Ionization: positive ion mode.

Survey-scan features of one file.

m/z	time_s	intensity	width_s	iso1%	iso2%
613.143	216	1.4e2	3	-	-
608.116	217	1.2e2	3	-	-
581.148	217	5.0e3	4	42	-
611.167	221	4.1e2	3	-	-
656.190	222	9.3e1	3	-	-
581.156	223	1.2e3	3	29	-
158.966	224	1.7e2	16	-	-
582.157	228	3.9e3	6	25	-
1161.293	228	6.5e2	3	59	-
603.138	228	4.2e2	7	30	-
1216.212	228	1.1e2	5	-	-
608.110	228	1.8e2	5	-	-
579.145	228	1.8e2	6	-	-
1184.293	228	1.2e2	5	-	-
580.151	229	1.6e2	5	-	-
1214.205	229	1.9e2	6	-	-
581.128	230	8.1e3	3	-	-
1161.306	231	3.4e2	3	-	-
634.060	231	9.6e1	3	-	-
409.190	232	1.6e2	3	-	-
565.146	233	6.3e3	2	-	-
566.162	233	2.2e3	3	26	-
587.141	233	2.7e2	3	-	-
612.170	235	2.4e3	3	28	-
209.155	235	3.5e2	3	-	-
411.203	235	2.5e2	3	-	-
442.130	235	1.3e2	3	-	-
633.150	236	2.7e2	2	-	-
665.092	236	1.2e2	3	-	-
611.159	236	5.4e3	4	-	-
158.965	237	1.8e2	25	-	-
727.208	238	9.5e1	3	-	-
588.154	243	1.5e2	5	-	-
565.112	244	8.8e3	3	-	-
566.159	244	4.7e3	5	24	-
1129.307	244	6.4e2	3	54	-
587.142	244	5.0e2	6	-	-
1694.374	244	3.7e2	4	-	-
1715.337	244	9.3e1	3	-	-
1151.290	245	3.3e2	4	65	-
1182.224	245	2.5e2	3	106	64
665.090	246	1.1e2	6	-	-
450.113	247	1.8e3	3	23	-
448.105	247	1.7e2	5	-	-
492.127	248	9.7e1	4	-	-
158.965	252	1.7e2	8	-	-
595.170	253	1.3e3	4	-	-
463.117	254	3.7e3	3	-	-
464.129	254	1.1e3	3	22	-
236.185	254	4.4e2	4	-	-
596.173	257	4.8e3	4	26	-
1242.234	257	3.0e2	2	99	-
1211.301	257	2.9e2	4	62	42
617.153	258	5.1e2	4	-	-
533.170	258	1.6e2	4	-	-
479.128	258	1.4e2	4	-	-
480.227	260	4.3e2	3	-	-
475.332	263	2.8e2	3	-	-
179.072	263	2.0e2	2	-	-
566.165	263	1.1e2	3	-	-
757.206	264	2.8e3	3	38	11
787.218	265	2.1e3	4	38	12
655.195	265	1.3e2	3	-	-
648.151	265	1.2e2	5	-	-
626.186	265	3.7e3	3	25	-
647.165	265	4.3e2	4	-	-
679.105	265	2.2e2	3	-	-
535.147	267	1.2e3	3	-	-
536.158	267	3.4e2	3	-	-
480.227	267	3.3e2	4	-	-
332.203	270	2.1e2	3	-	-
346.217	273	4.0e2	2	-	-
158.965	273	2.1e2	32	-	-
433.111	274	2.1e3	3	-	-
455.090	274	1.1e2	4	-	-
609.196	275	2.5e2	4	-	-
423.128	275	1.7e2	4	-	-
579.180	276	1.2e2	5	38	-
347.172	278	3.8e2	3	-	-
503.194	279	6.2e2	3	30	9
593.159	280	1.2e2	4	-	-
469.117	282	3.9e2	5	25	-
429.119	282	1.3e2	3	-	-
915.240	282	7.4e2	3	51	19
448.133	283	1.6e3	4	-	-
485.098	283	1.3e2	3	-	-
463.120	283	2.8e3	4	-	-
464.130	283	8.2e2	3	-	-
465.125	283	1.8e2	3	-	-
669.174	285	2.9e2	3	-	-
477.127	291	4.7e3	2	-	-
801.231	291	2.9e3	3	38	-
741.211	291	2.7e3	4	37	12
478.143	291	1.6e3	4	22	-
975.262	291	1.1e3	2	50	-
969.274	292	9.4e2	3	48	18
991.256	292	5.3e2	3	-	-
985.275	292	2.3e2	4	51	-
494.132	292	2.5e3	3	-	-
332.085	292	7.5e2	3	-	-
1234.325	292	1.5e2	3	-	-
1263.331	293	6.4e2	3	61	-
495.144	293	6.3e2	4	-	-
771.222	293	6.4e3	4	37	11
360.232	293	4.3e2	3	-	-
793.200	294	1.6e2	4	-	-
655.202	295	2.2e2	4	-	-
656.188	295	9.8e1	4	-	-
463.128	296	8.0e2	3	-	-
301.077	296	3.6e2	3	-	-
516.162	297	2.0e2	3	-	-
639.196	302	8.7e2	3	32	-
610.190	304	1.3e2	3	-	-
509.134	305	3.0e2	4	-	-
577.163	306	5.9e2	3	31	-
742.203	307	1.9e2	4	45	-
741.211	307	6.9e2	4	-	-
771.223	310	4.7e2	4	38	-
495.138	317	1.8e2	6	-	-
985.263	318	2.5e2	3	-	-
493.134	319	2.5e3	4	32	-
463.127	320	5.4e2	4	27	-
130.970	324	9.4e1	20	-	-
111.022	325	1.1e2	35	-	-
158.965	326	2.7e2	45	-	-
493.139	331	2.4e2	4	26	-
775.195	331	1.0e2	2	-	-
719.226	332	6.0e3	4	36	11
515.157	332	1.7e3	4	30	-
754.267	332	4.0e2	4	-	-
831.175	332	4.0e2	5	51	-
689.213	332	3.8e2	4	-	-
1496.385	332	2.4e2	4	-	-
514.160	332	1.4e2	4	-	-
759.222	332	1.7e3	4	36	-
1495.405	332	3.2e2	3	-	-
736.225	332	2.7e2	5	-	-
1133.296	332	1.2e2	4	-	-
130.969	340	1.0e2	22	-	-
690.224	342	1.1e2	3	-	-
579.135	344	3.9e3	4	30	8
549.128	347	1.1e3	4	27	-
111.022	349	1.3e2	23	-	-
775.216	354	1.3e3	5	41	-
130.972	356	1.1e2	5	-	-
745.211	359	2.8e2	4	-	-
746.203	359	9.9e1	4	-	-
504.173	363	1.1e2	3	-	-
473.242	363	2.3e2	4	-	-
433.247	364	2.3e2	4	-	-
775.218	364	1.4e3	5	39	-
186.964	391	1.1e2	3	-	-
186.962	396	1.1e2	7	-	-
130.971	400	1.2e2	42	-	-
158.965	407	3.2e2	81	-	-
331.084	425	1.1e2	4	-	-
130.969	437	1.3e2	49	-	-
111.019	438	1.8e2	4	-	-
186.965	445	1.2e2	9	-	-
186.962	451	1.2e2	5	-	-
158.964	455	3.5e2	40	-	-
179.146	462	1.4e2	6	-	-
186.962	467	1.2e2	14	-	-
186.964	494	1.4e2	18	-	-
158.964	511	3.5e2	225	-	-
186.962	511	1.4e2	15	-	-
130.970	511	1.3e2	54	-	-
130.965	518	9.7e1	2	-	-
130.969	528	1.3e2	41	-	-
112.018	532	1.1e2	63	-	-
387.184	543	5.4e2	14	-	-
466.225	543	2.1e2	12	-	-
409.165	546	3.4e2	14	-	-
112.015	546	1.1e2	6	-	-
418.227	547	2.5e2	15	-	-
388.193	549	1.2e2	4	-	-
186.963	549	1.6e2	30	-	-
186.966	555	1.4e2	9	-	-
130.970	568	1.2e2	40	-	-
186.962	569	1.4e2	3	-	-
186.966	585	1.4e2	3	-	-
130.968	605	9.7e1	3	-	-
186.965	613	1.4e2	20	-	-
186.961	619	1.3e2	4	-	-
186.966	626	1.4e2	16	-	-
186.967	646	1.5e2	5	-	-
141.967	670	9.4e1	6	-	-
186.971	678	1.2e2	5	-	-
186.967	680	1.3e2	15	-	-
184.989	681	1.1e2	19	-	-
158.964	688	2.2e2	37	-	-
141.965	689	1.0e2	8	-	-
184.988	701	1.3e2	21	-	-
186.967	708	1.2e2	6	-	-
141.962	710	1.0e2	6	-	-
141.962	715	1.1e2	5	-	-
186.971	716	1.4e2	6	-	-
182.981	716	9.4e1	5	-	-
184.988	724	1.4e2	7	-	-
186.972	725	1.4e2	4	-	-
357.262	725	1.4e2	6	-	-
141.962	726	1.1e2	6	-	-
158.965	730	1.6e2	52	-	-
401.292	730	1.5e2	9	-	-
357.266	732	1.5e2	8	-	-
110.020	732	1.1e2	114	-	-
182.975	733	1.0e2	7	-	-
184.989	734	1.5e2	10	-	-
141.965	738	1.1e2	8	-	-
184.984	740	1.4e2	5	-	-
186.975	744	1.4e2	5	-	-
182.977	747	1.3e2	4	-	-
182.971	751	1.3e2	4	-	-
184.987	753	1.5e2	9	-	-
141.966	753	1.2e2	14	-	-
141.961	764	1.1e2	3	-	-
186.973	765	1.3e2	6	-	-
223.993	765	9.5e1	16	-	-
141.961	767	1.0e2	13	-	-
223.995	776	1.0e2	4	-	-
141.965	777	1.1e2	5	-	-
184.988	781	1.7e2	25	-	-
182.974	782	1.4e2	3	-	-
141.962	789	1.0e2	9	-	-
182.973	790	1.4e2	4	-	-
154.976	792	9.3e1	5	-	-
223.992	795	1.2e2	12	-	-
223.990	801	1.1e2	3	-	-
110.020	804	9.6e1	16	-	-
223.991	806	1.2e2	3	-	-
141.966	806	1.1e2	8	-	-
184.989	807	2.2e2	44	-	-
111.524	810	9.4e1	10	-	-
182.972	814	1.5e2	20	-	-
223.994	816	1.3e2	4	-	-
223.990	821	1.3e2	7	-	-
182.973	823	1.5e2	5	-	-
182.970	825	1.6e2	4	-	-
182.971	830	1.7e2	15	-	-
186.978	834	1.1e2	4	-	-
223.990	842	1.5e2	11	-	-
111.523	845	9.7e1	30	-	-
182.970	851	1.6e2	20	-	-
223.992	857	1.4e2	8	-	-
186.984	858	1.1e2	9	-	-
184.988	863	2.1e2	5	-	-
223.988	864	1.3e2	3	-	-
186.980	865	1.1e2	4	-	-
223.993	870	1.4e2	6	-	-
186.985	871	1.0e2	4	-	-
186.983	875	1.2e2	9	-	-
182.971	876	1.4e2	9	-	-
223.991	877	1.4e2	15	-	-
186.982	887	1.1e2	4	-	-
111.522	890	1.0e2	20	-	-
182.971	893	1.7e2	8	-	-
186.983	897	1.3e2	5	-	-
140.997	899	1.1e2	7	-	-
510.507	900	9.8e1	3	-	-
184.988	901	3.4e2	78	-	-
522.504	901	1.1e2	4	-	-
536.516	902	1.1e2	7	-	-
186.985	902	1.6e2	3	-	-
139.990	905	1.7e2	6	-	-
550.535	905	1.1e2	6	-	-
510.497	905	9.4e1	2	-	-
534.497	907	9.3e1	3	-	-
223.990	907	2.0e2	37	-	-
508.479	907	1.1e2	7	-	-
182.971	908	2.5e2	22	-	-
141.966	908	2.1e2	4	-	-
140.997	908	1.1e2	5	-	-
112.521	909	1.4e2	45	-	-
113.016	910	1.5e2	5	-	-
111.016	911	1.1e3	72	-	-
576.552	911	9.9e1	6	-	-
111.523	912	2.5e2	54	-	-
552.550	912	1.4e2	19	-	-
562.548	913	1.3e2	5	-	-
508.487	913	9.3e1	3	-	-
139.990	914	1.7e2	14	-	-
186.983	914	1.6e2	19	-	-
538.535	914	1.3e2	7	-	-
522.508	914	1.3e2	5	-	-
510.499	914	1.2e2	10	-	-
590.569	914	9.8e1	5	-	-
112.016	914	6.6e2	61	-	-
576.544	915	1.1e2	5	-	-
562.538	916	1.3e2	3	-	-
100.510	916	2.8e2	48	-	-
550.520	916	1.2e2	4	-	-
110.020	917	1.6e2	68	-	-
580.579	917	1.3e2	6	-	-
534.501	917	1.1e2	8	-	-
143.962	917	1.6e2	13	-	-
140.996	917	1.2e2	4	-	-
578.563	917	1.1e2	6	-	-
113.019	918	1.5e2	49	-	-
562.527	918	1.3e2	4	-	-
548.524	920	1.2e2	4	-	-
552.555	921	1.6e2	7	-	-
608.612	921	1.1e2	5	-	-
101.072	922	1.1e2	8	-	-
141.962	922	1.7e2	6	-	-
594.603	922	1.3e2	6	-	-
554.561	923	1.3e2	4	-	-
143.960	925	1.2e2	3	-	-
140.995	925	1.1e2	5	-	-
574.535	925	1.1e2	4	-	-
550.534	926	1.8e2	12	-	-
223.994	926	1.5e2	4	-	-
590.566	926	1.4e2	8	-	-
141.966	928	2.0e2	13	-	-
576.550	928	1.8e2	6	-	-
186.982	928	1.4e2	5	-	-
526.532	928	1.3e2	8	-	-
562.536	930	1.6e2	14	-	-
622.618	930	1.1e2	6	-	-
182.975	930	2.0e2	22	-	-
592.586	930	1.5e2	9	-	-
139.991	930	1.4e2	6	-	-
548.519	931	1.6e2	17	-	-
608.609	931	1.1e2	3	-	-
568.571	931	1.1e2	6	-	-
522.512	932	1.4e2	6	-	-
588.557	932	1.2e2	5	-	-
670.593	932	1.0e2	7	-	-
548.502	932	1.2e2	6	-	-
510.501	933	1.3e2	4	-	-
554.551	934	1.7e2	4	-	-
632.621	934	1.2e2	6	-	-
602.568	935	1.2e2	14	-	-
620.607	936	1.4e2	12	-	-
622.624	936	1.2e2	4	-	-
578.571	937	1.8e2	15	-	-
634.638	937	1.3e2	7	-	-
594.593	937	1.6e2	11	-	-
144.986	937	1.0e2	9	-	-
538.535	938	1.9e2	35	-	-
608.620	938	1.2e2	4	-	-
550.534	939	1.9e2	9	-	-
182.973	939	1.7e2	4	-	-
536.521	939	1.6e2	22	-	-
540.545	939	1.6e2	4	-	-
526.538	939	1.4e2	10	-	-
186.984	939	1.2e2	3	-	-
512.520	939	1.0e2	9	-	-
566.564	939	2.0e2	9	-	-
384.351	940	1.7e2	6	-	-
590.570	940	1.7e2	6	-	-
632.612	940	1.3e2	10	-	-
338.343	940	2.1e2	10	-	-
384.344	940	1.8e2	11	-	-
143.964	940	1.2e2	13	-	-
560.510	940	9.5e1	7	-	-
406.331	941	4.8e2	11	31	-
510.501	941	1.3e2	10	-	-
578.572	941	1.9e2	3	-	-
574.542	941	1.2e2	9	-	-
526.526	941	1.2e2	4	-	-
616.586	941	1.1e2	14	-	-
536.529	942	1.6e2	4	-	-
620.612	942	1.4e2	4	-	-
646.631	942	1.0e2	7	-	-
551.535	942	9.3e1	5	-	-
548.523	943	1.5e2	15	-	-
186.986	944	1.1e2	6	-	-
610.632	944	1.1e2	5	-	-
536.517	945	1.6e2	13	-	-
110.019	945	1.1e2	5	-	-
574.535	946	1.2e2	3	-	-
594.594	947	1.8e2	6	-	-
524.518	947	1.5e2	32	-	-
588.556	947	1.3e2	3	-	-
553.551	947	1.0e2	3	-	-
608.610	947	1.4e2	10	50	-
579.575	947	9.5e1	5	-	-
662.659	947	9.3e1	5	-	-
186.982	948	1.2e2	3	-	-
632.611	949	1.3e2	3	-	-
223.991	949	9.9e1	7	-	-
650.651	949	9.4e1	4	-	-
182.979	949	1.4e2	4	-	-
564.556	950	2.1e2	4	48	-
592.585	951	2.3e2	5	-	-
606.596	951	1.9e2	7	-	-
540.549	951	1.5e2	20	-	-
526.528	951	1.2e2	8	-	-
550.540	952	2.0e2	14	-	-
590.572	952	1.8e2	11	-	-
608.616	952	1.7e2	7	-	-
620.611	952	1.5e2	4	-	-
634.625	952	1.4e2	5	-	-
568.574	952	1.8e2	9	-	-
560.514	952	1.1e2	3	-	-
182.976	953	1.3e2	3	-	-
670.589	953	9.6e1	4	-	-
578.567	953	2.2e2	42	-	-
564.546	953	2.1e2	5	-	-
552.551	953	2.1e2	50	-	-
